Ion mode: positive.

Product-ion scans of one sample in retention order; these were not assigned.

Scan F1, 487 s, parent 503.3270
81.074 0.03
82.040 0.05
133.108 0.10
166.055 0.03
205.122 0.03
241.185 0.04
309.191 0.09
347.331 0.05
389.257 0.56
390.258 0.09
407.797 0.05
441.330 0.18
442.321 0.06
459.332 0.20
460.336 0.06
485.315 0.19
486.329 0.04
503.326 1.00

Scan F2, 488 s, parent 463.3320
91.058 0.82
93.073 0.45
95.090 0.50
105.074 1.00
107.089 0.49
119.089 0.69
121.106 0.30
131.091 0.36
133.106 0.49
143.091 0.52
145.106 0.70
155.091 0.30
157.104 0.37
159.122 0.52
171.123 0.47
183.122 0.38
185.140 0.32
197.142 0.33

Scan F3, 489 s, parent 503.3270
87.105 0.02
91.058 0.03
133.106 0.05
149.100 0.05
165.054 0.02
213.088 0.03
309.189 0.06
389.256 0.47
390.258 0.10
391.253 0.02
441.320 0.12
442.329 0.08
459.337 0.17
460.333 0.05
485.322 0.14
486.319 0.09
487.308 0.03
503.326 1.00

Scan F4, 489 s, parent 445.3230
91.058 0.48
93.073 0.65
105.074 1.00
107.090 0.35
117.076 0.36
119.091 0.79
131.090 0.61
133.106 0.41
143.091 0.60
145.106 0.89
155.091 0.47
157.106 0.58
169.106 0.32
181.108 0.30
183.125 0.46
195.121 0.48
197.141 0.46
223.157 0.30

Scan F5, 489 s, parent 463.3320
91.058 0.77
93.073 0.79
95.090 0.48
105.075 0.73
107.090 0.49
117.075 0.42
119.090 0.81
131.090 0.66
133.107 0.47
143.091 0.55
145.106 1.00
147.123 0.41
155.090 0.35
157.106 0.45
169.108 0.40
171.123 0.46
183.122 0.58
185.139 0.43

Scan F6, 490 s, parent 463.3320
91.058 0.54
93.073 0.59
95.090 0.43
105.074 1.00
107.090 0.47
119.090 0.64
131.089 0.76
133.106 0.48
143.090 0.51
145.106 0.67
147.120 0.29
155.090 0.32
157.106 0.49
159.122 0.30
169.105 0.35
171.124 0.41
183.124 0.42
197.139 0.36

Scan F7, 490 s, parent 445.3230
81.074 0.39
91.059 0.60
93.074 0.51
95.089 0.41
105.075 0.97
107.089 0.39
119.091 0.81
131.090 0.77
133.107 0.71
143.090 0.58
145.108 1.00
155.091 0.64
157.108 0.54
169.108 0.62
171.122 0.40
183.122 0.60
195.122 0.51
197.138 0.42

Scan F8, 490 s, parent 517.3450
86.099 0.06
107.091 0.06
134.041 0.06
138.102 0.07
147.043 0.08
183.087 0.06
189.100 0.07
201.045 0.05
257.147 0.04
276.218 0.05
343.121 0.13
377.290 0.05
387.280 0.04
441.320 0.05
485.320 0.05
486.338 0.05
487.319 0.10
517.344 1.00

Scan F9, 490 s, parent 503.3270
83.090 0.02
85.068 0.02
91.058 0.07
95.091 0.01
129.102 0.01
133.107 0.09
309.188 0.03
332.899 0.02
351.679 0.02
389.255 0.31
390.257 0.10
441.323 0.19
442.324 0.05
459.339 0.25
460.339 0.06
485.315 0.08
486.323 0.02
503.325 1.00

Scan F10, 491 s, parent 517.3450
86.101 0.09
91.056 0.13
123.121 0.08
131.090 0.05
253.155 0.04
254.143 0.13
268.152 0.26
320.008 0.10
356.819 0.11
361.214 0.07
393.241 0.19
410.113 0.05
457.808 0.08
475.336 0.06
487.344 0.22
488.326 0.17
499.324 0.06
517.345 1.00

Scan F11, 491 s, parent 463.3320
91.058 0.72
93.073 0.58
95.089 0.46
105.074 1.00
107.090 0.35
119.090 0.84
131.090 0.52
133.106 0.43
143.090 0.60
145.107 0.66
157.107 0.39
159.122 0.49
169.108 0.32
171.124 0.31
183.123 0.55
185.139 0.37
197.139 0.33
209.138 0.31

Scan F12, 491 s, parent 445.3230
91.059 0.68
93.073 0.49
105.074 1.00
117.075 0.31
119.089 0.63
129.073 0.41
131.091 0.50
143.091 0.74
145.105 0.70
157.107 0.42
159.122 0.37
169.107 0.40
171.121 0.32
183.122 0.64
195.122 0.38
197.137 0.34
207.123 0.32
209.140 0.32

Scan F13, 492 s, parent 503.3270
91.060 0.03
119.088 0.02
131.093 0.02
133.106 0.12
149.116 0.03
159.122 0.02
254.208 0.02
309.195 0.02
343.202 0.02
389.252 0.35
390.263 0.10
441.324 0.21
442.327 0.05
459.334 0.19
460.337 0.06
485.310 0.15
486.321 0.03
503.327 1.00

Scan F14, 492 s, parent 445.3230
91.057 0.74
93.074 0.63
105.074 1.00
117.074 0.60
119.091 0.53
131.090 0.72
133.106 0.47
143.091 0.79
145.106 0.72
155.092 0.53
157.107 0.54
169.105 0.59
171.121 0.44
183.123 0.51
195.124 0.39
197.138 0.39
207.122 0.38
209.140 0.38

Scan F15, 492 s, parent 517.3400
84.047 0.20
86.103 0.09
87.099 0.11
163.015 0.06
183.084 0.16
199.191 0.14
201.140 0.09
228.093 0.14
260.125 0.06
268.132 0.12
268.156 0.10
303.122 0.16
399.805 0.15
403.221 0.07
457.313 0.06
474.820 0.08
503.333 0.06
517.335 1.00

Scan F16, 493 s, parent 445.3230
91.059 0.67
93.074 0.45
95.091 0.34
105.074 1.00
107.091 0.37
119.090 0.67
131.091 0.61
133.106 0.56
143.091 0.66
145.106 0.93
155.091 0.56
157.106 0.49
169.107 0.44
171.124 0.33
181.107 0.34
183.121 0.38
209.140 0.43
223.155 0.40

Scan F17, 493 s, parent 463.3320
91.059 0.81
93.074 0.86
95.089 0.49
105.074 1.00
107.089 0.64
119.090 0.93
131.090 0.66
133.107 0.52
143.090 0.80
145.106 0.98
157.106 0.50
159.123 0.53
169.107 0.49
171.123 0.58
183.122 0.69
185.138 0.49
195.122 0.51
197.138 0.44

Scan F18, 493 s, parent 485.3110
91.058 0.44
92.065 0.05
104.065 0.11
105.076 0.33
115.060 0.02
121.074 0.02
132.091 0.02
133.105 1.00
134.108 0.19
142.941 0.03
147.085 0.03
150.095 0.03
184.082 0.04
185.130 0.02
199.158 0.04
228.073 0.02
381.922 0.03
469.076 0.04

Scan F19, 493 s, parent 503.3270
91.061 0.04
133.112 0.01
171.121 0.02
309.194 0.01
345.228 0.01
389.260 0.19
390.245 0.01
390.264 0.08
391.264 0.02
441.325 0.17
442.329 0.06
443.321 0.02
459.338 0.14
459.784 0.02
460.339 0.04
485.318 0.15
486.324 0.03
503.325 1.00

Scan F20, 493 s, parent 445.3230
91.058 0.76
93.074 0.68
95.089 0.37
105.075 1.00
107.090 0.45
117.072 0.48
119.089 0.51
129.073 0.42
131.091 0.74
133.106 0.45
143.090 0.60
145.107 0.94
157.106 0.54
169.107 0.42
183.122 0.58
185.138 0.38
195.122 0.37
197.140 0.52

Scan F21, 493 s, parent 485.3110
79.057 0.05
91.058 0.81
92.061 0.06
104.068 0.07
105.075 0.09
133.106 1.00
134.109 0.27
150.102 0.06
156.111 0.04
156.992 0.05
193.105 0.03
247.205 0.05
279.149 0.05
282.236 0.05
369.346 0.06
388.010 0.03
416.060 0.04
469.110 0.08

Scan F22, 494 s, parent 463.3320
91.058 0.65
93.074 0.67
95.089 0.43
105.074 1.00
107.089 0.41
119.090 0.69
129.075 0.37
131.091 0.54
133.105 0.64
143.090 0.62
145.106 0.90
157.107 0.38
159.123 0.43
169.107 0.37
171.124 0.40
183.123 0.68
185.138 0.49
376.069 0.46

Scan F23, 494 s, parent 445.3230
91.057 0.58
93.073 0.54
95.088 0.48
105.075 1.00
107.089 0.43
119.091 0.67
129.075 0.42
131.091 0.70
133.106 0.52
143.091 0.72
145.106 0.96
155.090 0.50
157.105 0.42
169.107 0.46
171.120 0.42
183.123 0.43
195.124 0.49
209.139 0.39

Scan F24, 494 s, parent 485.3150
91.057 0.65
91.108 0.09
92.057 0.28
104.067 0.11
105.076 0.33
132.053 0.10
133.105 1.00
143.091 0.09
157.131 0.13
207.114 0.08
251.156 0.11
316.004 0.09
327.946 0.10
375.085 0.09
416.067 0.09
426.347 0.13
450.456 0.08
469.071 0.10

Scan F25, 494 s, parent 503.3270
93.076 0.01
119.090 0.01
133.106 0.01
264.276 0.01
309.191 0.06
310.194 0.01
360.248 0.02
378.259 0.02
389.256 0.40
390.258 0.08
391.265 0.01
441.325 0.27
442.327 0.08
459.335 0.21
460.341 0.07
485.315 0.21
486.317 0.03
503.327 1.00

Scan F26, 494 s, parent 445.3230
91.059 0.78
93.074 0.63
95.089 0.51
105.074 1.00
107.089 0.39
119.090 0.47
131.090 0.81
143.091 0.70
145.106 0.90
155.090 0.49
157.106 0.50
159.122 0.41
169.108 0.42
171.122 0.49
183.123 0.57
185.140 0.41
195.122 0.59
197.139 0.39

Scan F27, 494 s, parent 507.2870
105.078 0.08
131.091 0.07
139.962 0.07
147.119 0.04
152.089 0.04
211.149 0.06
252.964 0.09
292.978 0.07
305.998 0.07
307.004 0.04
320.009 0.07
376.070 0.07
390.088 0.32
394.049 0.04
446.134 0.04
447.355 0.05
478.244 0.04
507.283 1.00

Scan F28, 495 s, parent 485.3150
91.059 0.51
118.920 0.07
133.106 1.00
147.089 0.10
149.099 0.09
156.077 0.07
183.124 0.15
185.141 0.10
189.172 0.07
269.152 0.06
309.256 0.07
328.948 0.10
344.028 0.10
344.916 0.09
373.273 0.17
402.313 0.07
442.355 0.07
445.319 0.19

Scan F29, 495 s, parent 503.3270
291.186 0.01
309.190 0.07
310.195 0.01
360.250 0.01
389.254 0.54
390.258 0.16
391.264 0.01
404.238 0.02
441.323 0.33
442.327 0.09
443.329 0.02
459.335 0.25
460.002 0.01
460.338 0.05
461.332 0.01
485.314 0.18
486.317 0.07
503.325 1.00

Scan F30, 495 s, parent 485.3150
91.059 0.62
105.080 0.33
124.126 0.20
131.091 0.21
133.106 1.00
152.055 0.13
170.138 0.13
183.116 0.15
277.198 0.16
297.946 0.13
305.155 0.20
309.932 0.20
315.231 0.15
329.956 0.20
416.065 0.19
441.324 0.20
469.102 0.58
485.320 0.30

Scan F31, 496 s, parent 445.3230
91.058 0.77
93.074 0.70
105.075 0.96
107.091 0.42
117.073 0.41
119.090 0.69
129.075 0.41
131.090 0.91
133.106 0.41
143.090 0.51
145.106 1.00
155.090 0.56
157.107 0.49
169.107 0.43
171.122 0.41
183.123 0.64
195.123 0.54
197.140 0.45

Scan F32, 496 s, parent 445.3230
91.058 0.67
93.074 0.60
95.090 0.47
105.074 0.89
107.089 0.35
119.089 0.64
131.091 0.60
133.106 0.46
143.091 0.58
145.106 1.00
155.090 0.37
157.107 0.46
159.121 0.41
169.106 0.41
171.121 0.44
183.123 0.51
195.123 0.47
197.138 0.36

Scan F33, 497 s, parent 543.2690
105.074 0.32
131.090 0.31
133.106 0.22
143.092 0.22
145.107 0.38
169.106 0.21
171.012 0.24
171.124 0.37
209.043 0.37
221.043 0.22
303.125 0.41
317.141 0.27
385.176 0.26
463.252 0.63
481.263 1.00
482.271 0.43
483.271 0.74
525.260 0.26

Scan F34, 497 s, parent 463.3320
91.059 0.79
93.074 0.82
95.090 0.50
105.074 1.00
107.090 0.53
119.090 0.72
131.090 0.56
133.107 0.47
143.091 0.55
145.106 0.95
147.121 0.34
157.107 0.37
159.123 0.41
171.122 0.47
183.124 0.42
185.139 0.45
195.122 0.33
197.139 0.31

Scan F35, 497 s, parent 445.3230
91.059 0.53
93.074 0.75
95.090 0.39
105.074 1.00
107.089 0.46
119.090 0.65
131.090 0.70
133.106 0.50
143.090 0.67
145.106 0.98
155.091 0.38
169.107 0.38
171.123 0.34
183.123 0.46
185.139 0.36
195.124 0.41
197.137 0.33
209.139 0.37

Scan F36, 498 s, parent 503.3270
105.074 0.11
119.052 0.01
121.069 0.01
308.187 0.02
309.193 0.06
310.197 0.01
360.250 0.02
378.270 0.01
389.256 0.64
390.258 0.14
441.325 0.39
442.327 0.10
459.336 0.28
460.338 0.08
461.343 0.02
485.316 0.22
486.319 0.08
503.327 1.00

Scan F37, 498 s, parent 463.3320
91.059 0.77
93.074 0.82
95.090 0.62
105.075 0.99
107.090 0.72
119.090 0.77
131.091 0.55
133.107 0.60
143.090 0.57
145.107 1.00
155.091 0.42
157.106 0.49
159.122 0.46
171.124 0.39
183.122 0.56
185.137 0.38
197.138 0.35
376.068 0.38

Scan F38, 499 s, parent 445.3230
91.058 0.74
93.073 0.91
105.074 0.99
107.090 0.47
117.074 0.49
119.090 0.71
131.091 0.66
133.105 0.45
143.091 0.64
145.106 1.00
155.092 0.44
157.107 0.61
159.121 0.52
169.107 0.47
171.123 0.49
181.107 0.45
183.122 0.55
195.124 0.47

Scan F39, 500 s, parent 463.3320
91.059 0.86
93.074 0.72
95.090 0.64
105.073 0.98
107.091 0.46
119.089 0.77
121.105 0.36
131.091 0.59
133.107 0.38
143.091 0.45
145.106 1.00
169.106 0.37
171.123 0.44
183.123 0.54
185.140 0.57
195.122 0.50
199.154 0.35
376.070 0.43

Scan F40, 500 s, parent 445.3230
91.058 0.71
93.074 0.78
105.075 1.00
117.074 0.46
119.090 0.50
129.075 0.43
131.089 0.82
143.091 0.63
145.106 0.94
155.091 0.51
157.106 0.67
159.122 0.42
169.106 0.53
171.123 0.42
182.115 0.47
183.123 0.42
195.124 0.53
197.136 0.43

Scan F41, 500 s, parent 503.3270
79.063 0.02
105.074 0.36
119.056 0.03
121.068 0.05
161.093 0.02
309.195 0.07
360.245 0.02
389.256 0.49
390.261 0.12
391.256 0.03
441.325 0.28
442.328 0.09
459.336 0.22
460.341 0.07
485.316 0.12
486.310 0.02
487.305 0.02
503.327 1.00

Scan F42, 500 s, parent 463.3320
91.058 0.88
93.074 0.61
95.090 0.86
105.075 1.00
107.091 0.64
119.090 0.84
121.105 0.49
131.090 0.77
133.107 0.61
143.091 0.57
145.107 0.93
157.106 0.64
159.122 0.65
171.122 0.63
183.122 0.67
185.139 0.43
195.124 0.50
376.073 0.63

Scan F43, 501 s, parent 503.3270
103.057 0.04
105.074 0.43
119.054 0.06
121.070 0.02
135.047 0.03
309.196 0.05
389.259 0.56
390.262 0.15
391.265 0.03
441.325 0.26
442.319 0.08
442.340 0.03
442.355 0.03
459.340 0.14
460.337 0.08
485.317 0.19
486.319 0.02
503.329 1.00

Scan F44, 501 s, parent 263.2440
65.042 0.12
67.058 0.40
77.043 0.14
79.059 0.43
81.074 0.92
83.091 0.08
91.058 0.42
93.073 0.20
95.091 1.00
96.091 0.13
105.074 0.57
107.088 0.09
109.108 0.35
117.076 0.08
119.091 0.19
122.103 0.08
123.127 0.09
133.105 0.19

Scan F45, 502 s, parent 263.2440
67.058 0.40
68.060 0.06
69.075 0.07
77.042 0.35
78.048 0.11
79.057 0.36
79.071 0.06
81.073 0.99
91.059 0.54
93.074 0.44
95.088 1.00
105.076 0.25
107.090 0.19
109.105 0.40
117.075 0.06
121.105 0.09
133.105 0.10
183.118 0.06

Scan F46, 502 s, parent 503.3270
105.071 0.02
119.058 0.03
159.118 0.02
172.126 0.02
264.270 0.02
309.187 0.03
335.175 0.03
389.254 0.41
390.257 0.14
441.321 0.22
442.305 0.03
442.329 0.10
459.334 0.16
460.315 0.03
460.348 0.06
485.313 0.12
486.323 0.07
503.325 1.00

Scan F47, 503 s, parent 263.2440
65.034 0.11
67.058 0.11
77.042 0.20
79.058 0.42
80.054 0.10
81.074 0.94
91.059 0.53
92.061 0.14
93.075 0.34
95.090 1.00
105.072 0.36
107.089 0.08
109.106 0.21
111.087 0.07
117.072 0.09
121.104 0.09
133.105 0.08
135.122 0.12

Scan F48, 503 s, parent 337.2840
67.057 0.37
77.043 0.14
79.058 0.32
81.073 0.73
83.089 0.12
91.058 0.57
92.061 0.17
93.073 0.44
95.089 1.00
96.097 0.15
105.075 0.75
107.089 0.25
109.108 0.70
121.105 0.14
122.111 0.13
133.100 0.12
133.119 0.14
276.285 0.17

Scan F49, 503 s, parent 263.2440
65.043 0.14
67.057 0.41
77.044 0.34
79.058 0.82
80.061 0.13
81.076 1.00
85.070 0.09
91.056 0.81
92.061 0.09
93.074 0.47
95.090 0.79
97.103 0.10
105.077 0.32
107.086 0.18
119.084 0.09
121.105 0.08
161.132 0.15
175.159 0.08

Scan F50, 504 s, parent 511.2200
84.047 0.05
85.940 0.05
86.100 0.13
86.107 0.05
104.056 0.05
169.145 0.09
174.054 0.04
201.127 0.05
208.204 0.07
234.122 0.05
267.096 0.04
311.307 0.04
391.083 0.09
391.101 0.06
454.030 0.06
455.026 0.04
494.053 0.07
511.220 1.00

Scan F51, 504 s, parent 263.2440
67.056 0.62
77.042 0.36
79.058 0.55
81.062 0.21
81.074 0.89
91.058 1.00
92.060 0.10
93.074 0.70
94.078 0.11
95.088 0.65
105.076 0.16
107.086 0.13
109.105 0.25
119.098 0.11
120.099 0.16
123.085 0.11
133.111 0.12
186.152 0.08

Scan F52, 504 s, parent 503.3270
79.061 0.10
95.094 0.05
105.075 0.32
105.083 0.08
145.101 0.06
231.119 0.06
309.192 0.11
310.192 0.09
371.243 0.06
389.257 0.65
441.323 0.34
442.329 0.23
458.022 0.05
459.337 0.12
460.335 0.09
485.320 0.31
486.332 0.08
503.323 1.00

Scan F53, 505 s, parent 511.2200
81.076 0.05
84.049 0.21
86.101 0.29
102.058 0.15
113.079 0.05
169.138 0.13
172.113 0.13
183.125 0.05
199.186 0.16
201.130 0.05
244.130 0.05
291.918 0.07
391.157 0.05
455.045 0.04
467.286 0.07
470.029 0.10
494.072 0.07
511.219 1.00

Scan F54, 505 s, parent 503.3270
189.057 0.04
305.991 0.09
309.191 0.04
310.198 0.13
312.224 0.10
372.904 0.05
389.256 0.45
441.000 0.05
441.326 0.19
442.314 0.07
442.332 0.05
459.028 0.04
459.340 0.27
485.288 0.09
485.311 0.12
485.326 0.05
486.321 0.06
503.325 1.00

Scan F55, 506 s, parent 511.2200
84.047 0.20
86.098 0.22
86.122 0.11
95.087 0.15
102.061 0.12
154.167 0.08
180.145 0.18
201.130 0.09
217.155 0.18
227.079 0.15
245.147 0.08
293.943 0.09
356.907 0.13
391.161 0.27
394.140 0.16
423.991 0.09
494.051 0.15
511.219 1.00

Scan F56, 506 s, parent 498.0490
328.906 0.34
330.901 0.08
354.024 0.06
354.922 0.07
361.957 0.05
368.921 0.19
370.922 0.08
376.070 0.06
381.932 0.07
425.987 0.05
454.026 1.00
455.032 0.17
456.023 0.53
457.022 0.10
480.040 0.59
481.045 0.18
482.040 0.34
483.043 0.07

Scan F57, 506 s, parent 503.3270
104.055 0.09
105.078 0.50
172.123 0.09
259.012 0.13
310.199 0.26
360.910 0.12
372.912 0.10
389.255 0.42
390.259 0.33
414.956 0.09
441.324 0.29
458.013 0.08
459.026 0.14
484.042 0.17
485.029 0.10
485.313 0.16
486.324 0.13
503.322 1.00

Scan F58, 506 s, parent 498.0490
320.933 0.05
326.909 0.05
328.903 0.14
330.904 0.07
354.019 0.06
354.917 0.05
361.951 0.05
368.921 0.22
370.918 0.07
446.048 0.05
454.026 1.00
455.030 0.21
456.023 0.47
457.025 0.06
480.043 0.62
481.045 0.11
482.038 0.37
483.045 0.05

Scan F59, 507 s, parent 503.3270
182.062 0.07
305.970 0.11
309.186 0.10
333.885 0.22
358.019 0.08
365.949 0.08
389.252 0.40
390.255 0.15
441.332 0.42
442.322 0.12
458.031 0.19
459.335 0.20
460.327 0.09
460.354 0.11
485.051 0.07
485.313 0.22
486.314 0.07
503.323 1.00

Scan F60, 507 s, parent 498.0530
296.936 0.06
320.928 0.08
328.903 0.22
330.899 0.08
361.960 0.06
368.923 0.16
370.917 0.13
376.069 0.05
384.127 0.06
409.959 0.06
454.026 1.00
455.030 0.16
456.023 0.56
457.029 0.08
480.041 0.81
481.040 0.11
482.039 0.31
483.040 0.08

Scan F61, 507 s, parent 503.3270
93.078 0.11
105.075 0.18
109.069 0.08
143.090 0.08
164.950 0.08
215.091 0.07
229.974 0.07
372.915 0.09
385.038 0.16
389.254 0.22
441.322 0.29
444.274 0.10
458.015 0.30
459.011 0.08
459.333 0.43
460.334 0.15
484.049 0.15
503.327 1.00

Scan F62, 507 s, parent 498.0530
298.925 0.04
320.928 0.04
328.904 0.23
330.900 0.08
354.920 0.05
361.959 0.04
368.920 0.19
411.968 0.05
446.060 0.06
454.026 1.00
455.030 0.19
456.023 0.58
457.031 0.06
480.043 0.64
481.045 0.12
482.042 0.36
483.040 0.11
498.059 0.05

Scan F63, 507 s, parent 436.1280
141.983 0.15
224.966 0.09
250.951 0.07
252.964 0.11
266.982 0.11
291.974 0.12
292.983 0.44
293.988 0.21
305.990 0.30
334.022 0.10
350.090 0.08
374.092 0.10
376.072 1.00
377.072 0.17
378.072 0.09
392.102 0.87
393.106 0.11
394.100 0.10

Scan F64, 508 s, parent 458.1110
77.045 0.05
91.057 0.05
130.081 0.13
141.083 0.05
143.087 0.07
155.097 0.05
159.121 0.12
170.055 0.06
183.123 0.05
263.191 0.06
331.239 0.05
337.152 0.18
414.088 1.00
415.088 0.16
415.112 0.08
416.083 0.11
417.090 0.12
441.091 0.07

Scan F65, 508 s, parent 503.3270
84.085 0.11
95.089 0.11
105.071 0.09
125.143 0.16
145.107 0.12
179.081 0.10
322.203 0.13
389.261 0.29
441.328 0.21
458.006 0.09
458.021 0.15
458.037 0.10
459.338 0.28
459.559 0.12
484.034 0.12
485.049 0.12
485.313 0.10
503.326 1.00

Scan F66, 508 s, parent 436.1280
141.984 0.10
251.946 0.10
252.963 0.09
266.980 0.11
291.976 0.15
292.983 0.38
293.988 0.19
305.991 0.28
306.995 0.08
320.009 0.09
334.023 0.09
350.092 0.15
374.090 0.10
376.071 1.00
377.070 0.12
392.103 0.80
393.103 0.14
394.098 0.12

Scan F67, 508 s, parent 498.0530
271.931 0.05
296.931 0.05
322.931 0.05
328.905 0.26
330.903 0.16
368.924 0.17
370.922 0.12
381.925 0.05
411.973 0.10
446.054 0.05
454.027 1.00
455.030 0.16
456.025 0.58
457.029 0.11
480.043 0.84
481.043 0.12
482.039 0.39
483.044 0.06

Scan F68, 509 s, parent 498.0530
245.925 0.08
296.937 0.06
309.965 0.14
328.906 0.27
330.898 0.06
361.961 0.06
368.921 0.19
370.921 0.11
401.985 0.06
409.948 0.08
454.029 1.00
455.027 0.25
456.024 0.58
474.041 0.06
480.043 0.71
481.044 0.19
482.038 0.43
483.045 0.14

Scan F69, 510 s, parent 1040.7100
86.100 0.08
199.187 0.13
201.131 0.06
226.223 0.05
227.182 0.16
229.127 0.04
245.192 0.03
328.195 0.10
328.257 0.06
342.212 0.04
356.253 1.00
357.257 0.14
395.273 0.04
441.284 0.18
469.339 0.58
470.345 0.12
582.430 0.08
685.463 0.06

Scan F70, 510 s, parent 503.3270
86.105 0.14
105.077 0.14
122.066 0.05
123.127 0.05
165.055 0.10
185.142 0.06
264.278 0.08
342.256 0.07
356.037 0.06
370.930 0.06
372.901 0.07
441.321 0.18
458.306 0.11
459.332 0.43
484.024 0.13
484.060 0.08
485.313 0.07
503.334 1.00

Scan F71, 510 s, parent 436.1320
141.981 0.10
169.978 0.11
222.953 0.11
224.967 0.10
250.949 0.11
252.964 0.11
266.982 0.17
292.981 0.51
293.989 0.12
294.986 0.15
305.992 0.29
306.994 0.13
350.090 0.11
376.069 0.98
377.074 0.30
392.105 1.00
393.097 0.12
394.096 0.09

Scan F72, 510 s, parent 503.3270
215.144 0.10
264.278 0.14
285.162 0.06
317.895 0.09
361.253 0.07
389.259 0.42
390.242 0.07
412.923 0.11
416.841 0.25
424.402 0.09
441.318 0.45
450.075 0.11
459.337 0.57
460.347 0.12
485.323 0.11
486.031 0.07
486.321 0.16
503.319 1.00

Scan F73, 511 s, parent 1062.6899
463.263 0.03
481.270 0.02
594.371 0.05
595.358 0.02
707.448 0.18
708.450 0.08
746.518 0.06
747.515 0.02
818.505 0.17
819.506 0.04
820.510 0.01
836.516 0.06
837.521 0.02
949.602 0.14
950.609 0.04
951.608 0.01
1044.658 0.01
1062.692 1.00

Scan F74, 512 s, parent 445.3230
79.059 0.29
91.058 0.77
93.074 0.43
95.090 0.41
105.074 1.00
117.074 0.32
119.091 0.34
131.090 0.57
143.093 0.37
145.107 0.62
147.124 0.27
157.106 0.40
159.121 0.28
171.123 0.57
181.106 0.40
183.125 0.37
195.125 0.43
197.139 0.45
